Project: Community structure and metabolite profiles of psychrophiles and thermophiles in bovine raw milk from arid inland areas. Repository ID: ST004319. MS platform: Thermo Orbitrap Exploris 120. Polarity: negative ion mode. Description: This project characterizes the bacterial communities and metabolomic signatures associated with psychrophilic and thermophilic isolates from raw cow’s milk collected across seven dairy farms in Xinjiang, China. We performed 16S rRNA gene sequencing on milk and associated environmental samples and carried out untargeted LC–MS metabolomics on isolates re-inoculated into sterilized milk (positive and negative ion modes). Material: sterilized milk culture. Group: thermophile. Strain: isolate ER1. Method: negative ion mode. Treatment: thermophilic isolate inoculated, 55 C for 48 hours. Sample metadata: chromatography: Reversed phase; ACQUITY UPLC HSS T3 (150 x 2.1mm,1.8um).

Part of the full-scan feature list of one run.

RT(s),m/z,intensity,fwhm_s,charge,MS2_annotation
347,374.2448,1.1e6,3,1,
347,410.2216,5.6e5,2,1,
347,492.1809,5.4e5,3,1,
347,575.1092,3.7e5,3,1,
347,267.1967,3.3e5,3,1,C16H27O3-
347,117.9287,2.9e5,1,-,
347,420.2504,2.7e6,3,1,
347,437.2405,5.9e5,3,1,
347,592.0993,2.5e5,3,1,
348,100.9338,1.3e6,11,-,
348,441.2526,4.7e5,2,1,
348,117.9288,2.6e5,7,-,
349,116.9287,1.9e6,3,-,
350,485.2825,5.5e6,2,1,
350,887.4212,6.2e5,2,1,
350,516.0860,4.0e5,28,-,
350,585.2084,2.0e5,2,1,
351,459.2026,1.2e6,2,1,
351,515.0852,1.1e6,30,-,
351,575.0524,3.7e5,26,-,
351,542.1043,3.4e5,27,-,
351,577.0498,2.2e5,30,1,
352,517.0825,5.4e5,28,1,
352,116.9287,1.8e6,2,-,
352,639.1217,2.6e5,3,1,
353,100.9338,1.3e6,4,-,
354,194.0824,2.4e5,2,-,
354,339.1998,3.2e6,3,1,
354,100.9338,1.3e6,4,-,
354,575.1096,2.4e5,4,-,
355,271.2280,3.3e5,10,1,C16H31O3-
355,371.0660,2.7e5,3,1,
356,332.2445,3.2e5,3,1,
356,117.9288,2.3e5,3,-,
356,575.1844,2.0e5,53,-,
357,437.1077,4.0e6,48,1,
357,440.1056,5.6e5,46,-,
357,703.1342,2.3e5,3,1,
358,337.2056,1.0e6,2,1,
358,100.9337,1.2e6,1,-,
